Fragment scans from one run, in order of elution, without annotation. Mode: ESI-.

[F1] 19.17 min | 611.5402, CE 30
++++, above 70% of base peak: 211.9765
+++, 30-70%: 91.0209 / 93.0167
++, 10-30%: 90.8610 / 95.0243 / 399.7937 / 413.5076 / 519.5134 / 520.6813 / 547.2563

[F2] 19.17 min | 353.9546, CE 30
++++, above 70% of base peak: 217.9792
+, below 10%: 87.9381 / 106.9852 / 138.1654 / 157.9867 / 168.1378 / 285.9666 / 300.7704

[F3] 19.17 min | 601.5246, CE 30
++++, above 70% of base peak: 162.2088 / 170.8478 / 178.2051 / 219.9379 / 235.9611 / 294.0381 / 356.2349 / 382.8481 / 473.7000 / 530.7470

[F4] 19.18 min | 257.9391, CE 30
++++, above 70% of base peak: 257.9390
++, 10-30%: 128.0091
+, below 10%: 51.9173 / 53.0395 / 83.9824 / 98.9815 / 145.9408 / 171.9558 / 198.8752

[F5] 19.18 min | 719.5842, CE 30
++++, above 70% of base peak: 61.9872 / 223.0284 / 700.5366
+++, 30-70%: 57.0350 / 59.0127 / 61.9920 / 190.9365 / 246.7199 / 371.9879 / 401.8374

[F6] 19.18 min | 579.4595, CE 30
++++, above 70% of base peak: 59.0127
+++, 30-70%: 549.5613
++, 10-30%: 511.4740 / 535.5466
+, below 10%: 87.0443 / 178.0334 / 345.4243

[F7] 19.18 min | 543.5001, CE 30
++++, above 70% of base peak: 210.9011
+++, 30-70%: 210.8884
++, 10-30%: 152.9205 / 188.0312 / 190.7851 / 190.7951 / 239.0933 / 287.2593 / 381.4583 / 423.7924

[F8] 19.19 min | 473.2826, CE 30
++++, above 70% of base peak: 473.2824
+, below 10%: 99.1329 / 127.0531 / 239.1616 / 259.2995 / 298.0063 / 311.1273

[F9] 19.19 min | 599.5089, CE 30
++++, above 70% of base peak: 91.0210
+++, 30-70%: 52.9333 / 102.9565 / 117.0911 / 132.1691 / 210.0908 / 228.1015 / 231.0766 / 260.1163 / 317.3236

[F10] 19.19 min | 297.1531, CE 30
++++, above 70% of base peak: 297.1530
+, below 10%: 74.9721 / 149.0088 / 160.9750 / 172.1091 / 188.8656 / 228.9649 / 232.9239 / 264.9842 / 281.0156

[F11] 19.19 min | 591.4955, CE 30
++++, above 70% of base peak: 210.7764
++, 10-30%: 523.5107
+, below 10%: 185.1666 / 194.2014 / 239.8353 / 443.0699 / 482.9717 / 502.1928 / 547.8547 / 566.2181

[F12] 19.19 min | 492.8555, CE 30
++++, above 70% of base peak: 210.2497
++, 10-30%: 59.0127 / 210.2414 / 210.2621 / 210.2672 / 425.3993
+, below 10%: 242.7942 / 315.2997 / 397.8973 / 442.9644

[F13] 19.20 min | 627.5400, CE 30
++++, above 70% of base peak: 210.2305 / 210.2510
+++, 30-70%: 91.0213
++, 10-30%: 156.1295 / 175.9747 / 177.0396 / 216.2142 / 272.8997 / 353.0228 / 462.1063

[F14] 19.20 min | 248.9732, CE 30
++++, above 70% of base peak: 248.9731
+, below 10%: 112.9846 / 210.8314

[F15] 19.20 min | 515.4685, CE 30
++++, above 70% of base peak: 191.2459 / 270.2732 / 311.1693 / 447.4498
+++, 30-70%: 336.3900

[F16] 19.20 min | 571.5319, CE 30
++++, above 70% of base peak: 91.0212
+++, 30-70%: 76.1017 / 93.0167 / 114.9991 / 127.1379 / 136.8772 / 313.7570 / 351.2550 / 484.0592 / 508.0183

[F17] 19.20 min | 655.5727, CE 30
++++, above 70% of base peak: 91.0210
+++, 30-70%: 116.9279 / 121.9956 / 324.1769 / 420.1372 / 445.4779 / 604.6578

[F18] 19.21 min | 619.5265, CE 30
++++, above 70% of base peak: 59.0128 / 150.9881
+++, 30-70%: 90.0308 / 120.1605 / 551.5419

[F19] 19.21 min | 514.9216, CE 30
++++, above 70% of base peak: 311.1694
+++, 30-70%: 73.0503 / 84.8888 / 107.0483 / 318.0848 / 361.1655 / 370.0738 / 412.7465 / 494.4522

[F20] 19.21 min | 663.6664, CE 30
++++, above 70% of base peak: 59.0128 / 663.6655
+++, 30-70%: 61.9873
++, 10-30%: 105.9768 / 162.1954 / 181.1384 / 253.2677 / 268.2437 / 428.1730

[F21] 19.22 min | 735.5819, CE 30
++++, above 70% of base peak: 210.2577
++, 10-30%: 60.0478 / 89.0736 / 183.8460 / 279.2555 / 286.7475 / 385.1083 / 525.6429 / 563.6389 / 698.4637

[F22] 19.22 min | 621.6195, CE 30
++++, above 70% of base peak: 59.0127
+++, 30-70%: 212.2585 / 621.6195
++, 10-30%: 91.0209 / 212.2714 / 591.6073
+, below 10%: 64.9879 / 333.4120 / 401.0298 / 445.6916

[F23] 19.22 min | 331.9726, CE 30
++++, above 70% of base peak: 128.0091
+++, 30-70%: 217.9794
++, 10-30%: 195.9846
+, below 10%: 57.0792 / 106.9851 / 138.1776 / 194.2006

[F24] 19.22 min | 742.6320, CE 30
++++, above 70% of base peak: 61.9872
+, below 10%: 54.9856 / 64.0942 / 112.9850 / 143.1857 / 255.2303 / 383.9428 / 407.2240 / 688.6646 / 714.8616

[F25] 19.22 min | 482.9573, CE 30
++++, above 70% of base peak: 59.0127 / 213.1153
+++, 30-70%: 91.0208
++, 10-30%: 51.0284 / 76.0051 / 110.9734 / 139.0058 / 213.1042 / 249.0244 / 366.2029

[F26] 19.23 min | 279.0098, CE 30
++++, above 70% of base peak: 128.0092
++, 10-30%: 210.8080
+, below 10%: 76.9479 / 83.9823 / 100.0494 / 111.0623 / 215.1145 / 232.9242 / 243.1096 / 253.7285

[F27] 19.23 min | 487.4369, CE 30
++++, above 70% of base peak: 210.7911
+++, 30-70%: 210.8087
++, 10-30%: 169.9640 / 202.7673 / 207.0760 / 210.7725

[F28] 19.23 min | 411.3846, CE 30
++++, above 70% of base peak: 411.3846
+++, 30-70%: 381.3737
++, 10-30%: 59.0127 / 365.3794
+, below 10%: 93.0844 / 99.0211 / 219.7654 / 327.9770 / 362.9596 / 367.3595

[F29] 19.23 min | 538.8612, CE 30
++++, above 70% of base peak: 59.0127
+++, 30-70%: 91.0209 / 508.5173 / 523.4572
++, 10-30%: 151.8858 / 214.9668 / 353.8167 / 366.0985 / 436.6771 / 447.4196

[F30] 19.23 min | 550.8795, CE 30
++++, above 70% of base peak: 59.0127
+++, 30-70%: 61.9850 / 174.1190 / 239.9994 / 521.5293

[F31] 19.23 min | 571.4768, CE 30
++++, above 70% of base peak: 91.0212 / 285.0298 / 409.6559 / 497.4109
+++, 30-70%: 82.0918 / 208.9862

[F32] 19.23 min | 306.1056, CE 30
++++, above 70% of base peak: 61.9873
++, 10-30%: 102.9556
+, below 10%: 76.0293 / 79.0098 / 211.0830 / 228.9514

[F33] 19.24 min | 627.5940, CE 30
++++, above 70% of base peak: 233.1380 / 332.3923 / 336.2785 / 392.7086 / 413.9413 / 459.3992 / 490.8218 / 593.5278 / 622.4669
+++, 30-70%: 59.0618

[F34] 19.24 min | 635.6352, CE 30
++++, above 70% of base peak: 59.0128 / 635.6345
++, 10-30%: 59.0114 / 61.9873 / 120.9035 / 199.1692 / 446.2856 / 511.8034 / 591.6055 / 605.6245

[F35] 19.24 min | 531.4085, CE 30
++++, above 70% of base peak: 147.9835 / 151.9233 / 203.1218 / 222.1799 / 352.9091 / 431.1414 / 437.2349 / 488.3204 / 503.0384 / 504.3939

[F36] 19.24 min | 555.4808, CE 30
++++, above 70% of base peak: 93.0167
+++, 30-70%: 91.0210 / 463.4508
++, 10-30%: 71.0512 / 535.4901 / 539.4740
+, below 10%: 58.8925 / 68.9939 / 108.9440 / 127.9983

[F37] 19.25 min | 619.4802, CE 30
++++, above 70% of base peak: 212.1717
+++, 30-70%: 150.9880
++, 10-30%: 59.0128 / 130.1184 / 154.1611 / 202.9274 / 237.7523 / 420.1813 / 551.5425

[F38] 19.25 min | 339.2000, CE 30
++++, above 70% of base peak: 339.1999
++, 10-30%: 211.0248
+, below 10%: 58.0365 / 178.1675 / 211.0121 / 240.7269 / 313.9777

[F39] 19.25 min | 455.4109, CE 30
++++, above 70% of base peak: 455.4104
++, 10-30%: 91.0211 / 439.3621
+, below 10%: 59.0127 / 163.8297 / 325.1849 / 355.3138 / 357.1347

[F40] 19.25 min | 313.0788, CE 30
++++, above 70% of base peak: 91.0210
++, 10-30%: 59.0127
+, below 10%: 52.9620 / 102.8841 / 147.1251 / 182.1451 / 229.9350

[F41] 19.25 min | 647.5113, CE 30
++++, above 70% of base peak: 150.9882
+++, 30-70%: 59.0128 / 579.5731 / 601.5062
++, 10-30%: 61.9873 / 89.9320 / 140.0547 / 173.0076 / 617.7283

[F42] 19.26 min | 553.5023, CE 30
++++, above 70% of base peak: 91.0210 / 210.9950 / 537.4709
+, below 10%: 75.0077 / 112.8761 / 118.8592 / 141.0473 / 261.9091 / 275.7492 / 446.4175

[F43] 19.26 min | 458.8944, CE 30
++++, above 70% of base peak: 344.8746
+++, 30-70%: 51.9575 / 66.0319 / 102.8612 / 112.9967 / 125.0168 / 279.8093 / 314.2137

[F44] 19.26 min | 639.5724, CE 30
++++, above 70% of base peak: 93.0166
+++, 30-70%: 91.0210 / 535.0634
++, 10-30%: 56.0005 / 64.9555 / 329.0662 / 360.0935 / 420.0511 / 468.8723 / 594.2996

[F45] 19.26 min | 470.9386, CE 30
++++, above 70% of base peak: 210.2511
++, 10-30%: 91.0209 / 210.2382 / 379.3578
+, below 10%: 93.0165 / 155.0156 / 265.1602 / 325.7757

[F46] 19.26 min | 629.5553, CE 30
++++, above 70% of base peak: 51.9852 / 133.9148 / 246.9821 / 322.0894 / 328.0782 / 604.2283

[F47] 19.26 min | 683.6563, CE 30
++++, above 70% of base peak: 211.0138
+++, 30-70%: 211.0011
++, 10-30%: 61.9872 / 110.1261 / 159.9002 / 330.3434 / 476.4940 / 495.2653 / 566.1708 / 655.4955

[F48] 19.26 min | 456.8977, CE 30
++++, above 70% of base peak: 93.0168
+++, 30-70%: 58.0014 / 122.0406 / 133.8223 / 159.9783 / 180.2305 / 237.1144 / 345.9390 / 372.1572 / 419.1742

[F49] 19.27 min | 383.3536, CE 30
++++, above 70% of base peak: 383.3533
+++, 30-70%: 59.0128
++, 10-30%: 60.8950 / 79.8727 / 292.8565 / 325.1840 / 325.2251 / 337.3508 / 347.9757

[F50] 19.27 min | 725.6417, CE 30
++++, above 70% of base peak: 57.8972 / 99.9377 / 103.0486 / 154.9463 / 188.9974 / 207.0466 / 329.0020 / 422.0232 / 498.8439 / 524.4279

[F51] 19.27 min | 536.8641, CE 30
++++, above 70% of base peak: 59.0127
+++, 30-70%: 507.5150
++, 10-30%: 103.0974 / 214.9024 / 264.3165 / 269.7530 / 271.1996 / 312.9055 / 318.1487

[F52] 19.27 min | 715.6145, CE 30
++++, above 70% of base peak: 112.9845
+++, 30-70%: 64.9130 / 115.0137 / 118.9956 / 216.2566 / 354.2979 / 432.7006 / 528.0180 / 579.5711 / 591.1788

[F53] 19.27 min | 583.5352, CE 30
++++, above 70% of base peak: 583.5287
+++, 30-70%: 93.0166
++, 10-30%: 91.0210
+, below 10%: 216.1387 / 385.0603 / 433.5260 / 445.7668 / 452.4051 / 466.7328 / 491.4820

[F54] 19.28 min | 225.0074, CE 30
++++, above 70% of base peak: 225.0074
++, 10-30%: 208.9764
+, below 10%: 124.0143

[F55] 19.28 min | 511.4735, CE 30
++++, above 70% of base peak: 511.4731
++, 10-30%: 91.0211 / 495.4244
+, below 10%: 59.0128 / 72.9921 / 75.0076 / 462.0691 / 502.4346

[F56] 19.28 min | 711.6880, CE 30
++++, above 70% of base peak: 61.9872 / 91.0208 / 172.8882 / 360.7737 / 387.7329
+++, 30-70%: 190.8689 / 231.7663

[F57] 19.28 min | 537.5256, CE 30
++++, above 70% of base peak: 59.0127 / 537.5254
+++, 30-70%: 507.5144
+, below 10%: 51.0325 / 140.8569 / 156.9650 / 233.9394 / 439.8771 / 518.5828 / 522.2458

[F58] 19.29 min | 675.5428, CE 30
++++, above 70% of base peak: 150.9882
+++, 30-70%: 59.0128
++, 10-30%: 54.9429 / 61.9873 / 81.9594 / 103.9478 / 129.9495 / 184.0037 / 189.9518

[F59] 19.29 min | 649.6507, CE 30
++++, above 70% of base peak: 59.0127
+++, 30-70%: 649.6490
++, 10-30%: 91.0209 / 273.1539 / 619.6397
+, below 10%: 110.0444 / 125.9256 / 205.9480 / 239.7378 / 463.8768

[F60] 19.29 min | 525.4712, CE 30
++++, above 70% of base peak: 91.0210 / 509.4401
+++, 30-70%: 212.7637
++, 10-30%: 59.0127 / 74.9898 / 93.0005 / 212.7507
+, below 10%: 75.0076 / 284.1190 / 495.5076

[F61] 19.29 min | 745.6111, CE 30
++++, above 70% of base peak: 699.6028
+++, 30-70%: 61.9872 / 236.0026 / 280.8680 / 282.8589 / 699.6711 / 736.7437
++, 10-30%: 128.0090 / 251.2867 / 625.3020

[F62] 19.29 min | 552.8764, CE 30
++++, above 70% of base peak: 91.0209 / 537.4703
+++, 30-70%: 59.0128 / 522.5342
++, 10-30%: 90.8935 / 215.0988 / 259.9261 / 308.0683 / 508.5168

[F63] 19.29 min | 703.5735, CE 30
++++, above 70% of base peak: 150.9878 / 212.2212 / 278.9988 / 695.7722
+++, 30-70%: 61.9872 / 76.0673 / 100.0946

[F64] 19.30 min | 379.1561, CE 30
++++, above 70% of base peak: 311.1689
+++, 30-70%: 174.9555
++, 10-30%: 213.1102
+, below 10%: 62.0417 / 127.8628 / 156.8159

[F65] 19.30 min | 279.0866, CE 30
++++, above 70% of base peak: 128.0092
+, below 10%: 72.0637 / 176.1632 / 178.8954 / 213.0880 / 213.1091 / 215.1143 / 232.9244 / 243.1099 / 277.3141

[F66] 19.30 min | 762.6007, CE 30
++++, above 70% of base peak: 61.9873
+, below 10%: 58.9805 / 109.0563 / 122.8339 / 128.8777 / 159.8925 / 203.1833 / 300.3616 / 564.6867 / 719.5758

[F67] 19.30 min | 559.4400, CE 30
++++, above 70% of base peak: 58.0451 / 127.9890 / 168.9988 / 210.8700 / 221.1052 / 276.8600 / 277.2263 / 313.7806 / 318.9729 / 320.0594

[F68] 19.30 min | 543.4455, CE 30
++++, above 70% of base peak: 212.9908
+++, 30-70%: 212.9778
++, 10-30%: 98.1253 / 127.9251 / 129.9632 / 233.2382 / 289.9568 / 333.2236 / 382.3453 / 382.6601

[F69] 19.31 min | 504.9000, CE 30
++++, above 70% of base peak: 102.9915 / 117.8597 / 174.1994 / 221.1768

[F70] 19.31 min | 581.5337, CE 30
++++, above 70% of base peak: 91.0210 / 565.5027
++, 10-30%: 59.0127 / 62.0077 / 93.0003 / 98.9893 / 302.0032

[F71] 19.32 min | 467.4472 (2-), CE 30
++++, above 70% of base peak: 467.4466
++, 10-30%: 210.4372 / 423.4211 / 437.4364
+, below 10%: 87.0440 / 183.7788 / 210.4243 / 302.5963 / 421.4422 / 591.2342

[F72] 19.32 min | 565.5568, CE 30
++++, above 70% of base peak: 59.0127 / 565.5558
+++, 30-70%: 535.5461
++, 10-30%: 91.0210
+, below 10%: 95.8918 / 282.9163 / 447.4375 / 463.5112 / 481.4091 / 538.3552

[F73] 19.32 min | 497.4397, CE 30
++++, above 70% of base peak: 91.0210 / 481.4081
++, 10-30%: 59.0127 / 273.0634
+, below 10%: 66.9229 / 91.9478 / 115.1131 / 145.9827 / 232.2045 / 237.7554

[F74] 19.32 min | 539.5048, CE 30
++++, above 70% of base peak: 539.5036
+++, 30-70%: 91.0210
++, 10-30%: 59.0128 / 75.0077 / 211.9207 / 497.0340 / 507.2283 / 523.4548
+, below 10%: 379.2645 / 522.0223

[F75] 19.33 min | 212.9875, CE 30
++++, above 70% of base peak: 128.0092
++, 10-30%: 168.9888
+, below 10%: 61.9872 / 112.9845 / 118.9234 / 152.9855 / 166.9925 / 169.1226 / 180.8585 / 205.1539

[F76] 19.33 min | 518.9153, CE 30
++++, above 70% of base peak: 90.9669 / 99.9028 / 129.0879 / 340.3977 / 384.4068 / 399.3866
+++, 30-70%: 79.0868

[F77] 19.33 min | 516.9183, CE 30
++++, above 70% of base peak: 99.1227 / 126.0445 / 147.8649 / 171.8402 / 206.1277 / 232.0113 / 365.2154 / 407.7620

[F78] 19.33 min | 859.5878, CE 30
++++, above 70% of base peak: 100.9326 / 115.9197 / 158.9748
+, below 10%: 94.9351 / 124.0715 / 319.2992 / 345.1732 / 506.0870 / 563.2170 / 660.3551

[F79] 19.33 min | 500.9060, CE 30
++++, above 70% of base peak: 93.0167
+++, 30-70%: 63.9683 / 65.8826 / 91.0210 / 110.9267 / 205.1636 / 206.0543 / 261.9692 / 411.9988

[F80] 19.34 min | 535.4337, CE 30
++++, above 70% of base peak: 467.4469
++, 10-30%: 60.9631 / 70.0672 / 84.9030 / 102.0435 / 163.9288 / 172.9498 / 290.9483 / 312.8666 / 484.1533

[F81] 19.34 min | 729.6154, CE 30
++++, above 70% of base peak: 61.9874 / 78.9988 / 112.9845 / 128.0092 / 146.1611 / 265.9493 / 369.2112 / 460.1774 / 522.0197 / 524.1509

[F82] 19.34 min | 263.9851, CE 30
++++, above 70% of base peak: 128.0092
+, below 10%: 61.9872 / 123.8789 / 195.9969

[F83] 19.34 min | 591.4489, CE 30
++++, above 70% of base peak: 322.9561 / 523.5091
+++, 30-70%: 82.9354 / 132.1438 / 168.8000 / 219.0589 / 238.9926 / 462.8113 / 469.4951 / 575.2963

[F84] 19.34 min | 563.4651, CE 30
++++, above 70% of base peak: 495.4778
+++, 30-70%: 57.8986 / 76.8904 / 91.0212 / 187.1941 / 266.2482 / 292.8723 / 308.8208 / 309.3648 / 381.3282

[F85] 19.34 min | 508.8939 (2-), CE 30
++++, above 70% of base peak: 210.6805 / 479.4837
+++, 30-70%: 91.0212 / 210.6598 / 214.5859 / 214.5968 / 302.6008
++, 10-30%: 440.4198 / 640.1253 / 982.2047

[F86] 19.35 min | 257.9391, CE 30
++++, above 70% of base peak: 257.9390
++, 10-30%: 128.0092
+, below 10%: 64.9920 / 73.0706 / 93.0184 / 131.1456 / 145.9405 / 171.9556

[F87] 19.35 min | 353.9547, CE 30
++++, above 70% of base peak: 217.9793
++, 10-30%: 106.9854 / 212.8273
+, below 10%: 164.8728 / 187.7897 / 212.8157 / 285.9660

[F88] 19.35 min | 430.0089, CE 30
++++, above 70% of base peak: 128.0092
++, 10-30%: 211.1895 / 211.2062 / 279.0093
+, below 10%: 88.9303 / 321.7372 / 419.3107

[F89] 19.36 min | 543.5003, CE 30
++++, above 70% of base peak: 56.9012 / 85.9659 / 89.8795 / 146.8866 / 159.1656 / 229.1948 / 374.0005 / 450.7337 / 458.1070

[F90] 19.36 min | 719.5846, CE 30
++++, above 70% of base peak: 61.9872
+++, 30-70%: 95.1261 / 158.9266 / 321.9477 / 374.0229 / 393.0924 / 434.0874 / 628.5138

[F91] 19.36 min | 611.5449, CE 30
++++, above 70% of base peak: 91.0210 / 93.0166
+++, 30-70%: 285.2094 / 302.9188 / 519.5114 / 521.4533 / 569.5114
++, 10-30%: 158.8716

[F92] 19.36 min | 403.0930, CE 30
++++, above 70% of base peak: 115.9197
+++, 30-70%: 100.9326 / 158.9747
++, 10-30%: 72.9110 / 97.0521 / 207.1573 / 222.8241 / 225.0684 / 232.0395 / 267.8761

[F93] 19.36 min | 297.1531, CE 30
++++, above 70% of base peak: 297.1529
+, below 10%: 55.0116 / 102.9554 / 146.1362 / 149.0082 / 156.0183 / 232.9235 / 264.0094 / 281.0157

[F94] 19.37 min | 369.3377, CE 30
++++, above 70% of base peak: 59.0127 / 128.0090 / 210.8855 / 210.8986 / 369.3361
+++, 30-70%: 311.1687
++, 10-30%: 57.9699 / 195.1783 / 365.0962 / 367.0015

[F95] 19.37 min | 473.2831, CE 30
++++, above 70% of base peak: 473.2826
++, 10-30%: 210.8706 / 210.8907
+, below 10%: 112.9731 / 210.8507 / 210.9064 / 275.2501

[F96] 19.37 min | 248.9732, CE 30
++++, above 70% of base peak: 248.9731
+, below 10%: 112.9846 / 154.9728 / 210.8281

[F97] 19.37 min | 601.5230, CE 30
++++, above 70% of base peak: 56.0031 / 85.0316 / 162.1443 / 174.8952 / 430.7293

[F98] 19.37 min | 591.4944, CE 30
++++, above 70% of base peak: 523.5107
+++, 30-70%: 81.0415 / 128.9897 / 175.8812 / 194.8865 / 295.7623 / 390.4474 / 446.4745 / 493.4979 / 510.0591

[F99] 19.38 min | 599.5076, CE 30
++++, above 70% of base peak: 222.1528 / 254.9220 / 340.6531 / 351.7926 / 487.3585 / 527.4241

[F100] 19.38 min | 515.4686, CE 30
++++, above 70% of base peak: 136.9953 / 194.8101 / 311.1678 / 364.7445
+++, 30-70%: 111.9911 / 201.9840

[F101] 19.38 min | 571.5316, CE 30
++++, above 70% of base peak: 302.5943
+++, 30-70%: 91.0210
++, 10-30%: 50.1193 / 50.1993 / 67.8196 / 73.1521 / 92.4278 / 130.4664 / 254.0082 / 361.1590

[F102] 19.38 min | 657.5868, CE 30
++++, above 70% of base peak: 87.0804 / 112.9844 / 251.1898 / 272.8205 / 277.9149 / 390.6903 / 473.4181 / 520.5782 / 588.6743 / 604.5453

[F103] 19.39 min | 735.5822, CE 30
++++, above 70% of base peak: 210.2643
+, below 10%: 91.0213 / 122.0476 / 122.0539 / 180.9179 / 206.0478 / 378.7460 / 586.6138

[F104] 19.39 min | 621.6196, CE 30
++++, above 70% of base peak: 59.0127
+++, 30-70%: 591.6094 / 621.6193
++, 10-30%: 91.0210
+, below 10%: 160.1717 / 284.3358 / 381.2144 / 492.7590 / 537.4710

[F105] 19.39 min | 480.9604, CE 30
++++, above 70% of base peak: 59.0127
++, 10-30%: 210.8369 / 409.3128 / 451.4518
+, below 10%: 53.9989 / 210.8183 / 210.8558 / 238.0587 / 344.8759 / 394.3534

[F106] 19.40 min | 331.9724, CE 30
++++, above 70% of base peak: 128.0092
+++, 30-70%: 217.9792
++, 10-30%: 112.9847 / 195.9846
+, below 10%: 59.0075 / 97.9518 / 100.9324 / 106.9853 / 132.9630 / 195.9969

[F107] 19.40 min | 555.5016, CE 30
++++, above 70% of base peak: 555.4974
+++, 30-70%: 93.0166
++, 10-30%: 91.0212 / 463.4518
+, below 10%: 185.0729 / 210.2529 / 210.2608 / 389.9545 / 440.9518 / 535.4962

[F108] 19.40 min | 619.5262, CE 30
++++, above 70% of base peak: 162.1297 / 551.5408
+++, 30-70%: 126.8967 / 150.9878 / 211.1035 / 264.1684 / 303.2386 / 406.1825 / 523.4483 / 525.7068

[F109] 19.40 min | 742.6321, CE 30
++++, above 70% of base peak: 61.9873
+, below 10%: 64.0973 / 75.9189 / 166.0589 / 247.8873 / 280.0603 / 323.2667 / 346.1564 / 380.9926

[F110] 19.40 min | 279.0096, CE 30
++++, above 70% of base peak: 128.0092
+, below 10%: 84.0824 / 215.1147 / 232.9247 / 243.1103

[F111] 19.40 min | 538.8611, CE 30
++++, above 70% of base peak: 59.0127 / 210.8262 / 210.8390
+++, 30-70%: 91.0211 / 508.5181
++, 10-30%: 91.9177 / 143.0407 / 262.0399 / 495.3277 / 523.4563

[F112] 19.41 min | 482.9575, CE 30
++++, above 70% of base peak: 59.0127
+++, 30-70%: 75.0077 / 91.0210 / 467.3931
++, 10-30%: 72.8880 / 156.0693 / 187.8186 / 263.3314 / 427.8906 / 452.4539

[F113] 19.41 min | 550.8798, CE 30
++++, above 70% of base peak: 59.0128
+++, 30-70%: 263.0715 / 476.3573 / 483.4444
++, 10-30%: 120.8784

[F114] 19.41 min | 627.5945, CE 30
++++, above 70% of base peak: 91.0209
+++, 30-70%: 137.0378 / 153.1844 / 162.1397 / 258.2314 / 261.2056 / 299.7424 / 304.2703 / 452.4250 / 611.5447

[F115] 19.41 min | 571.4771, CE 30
++++, above 70% of base peak: 91.0210 / 244.9467 / 394.9939 / 433.3933 / 499.8005
+++, 30-70%: 397.3775

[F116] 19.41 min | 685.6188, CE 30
++++, above 70% of base peak: 210.8066
++, 10-30%: 112.9844 / 210.8195 / 293.9898 / 435.3667 / 455.8176 / 579.2001
+, below 10%: 176.2025 / 312.7420 / 676.1183

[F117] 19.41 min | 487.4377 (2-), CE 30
++++, above 70% of base peak: 210.7944
+++, 30-70%: 210.7764 / 210.8151 / 214.5896 / 214.6003 / 334.4387
++, 10-30%: 283.6693 / 283.6884 / 302.6059 / 598.0417

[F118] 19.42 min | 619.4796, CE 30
++++, above 70% of base peak: 212.1656
++, 10-30%: 59.0128 / 69.0353 / 76.0189 / 123.0452 / 150.9884 / 384.9586 / 450.8839 / 551.5417
+, below 10%: 51.0491

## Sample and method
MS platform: Thermo Q Exactive HF-X Orbitrap
Run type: pooled QC
Method: reversed phase C30, polarity switching
Run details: material: Blood (plasma); chromatography: Reversed phase; Thermo Accucore C30 (150 x 2.1 mm, 2.6 µm); sec fraction: QC Pool; sample source: Plasma VLDL Fraction
Data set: Lipidomics characterization from plasma VLDL fractions isolated from human PNPLA3 wild type and human PNPLA3(I148M) knock in mice.
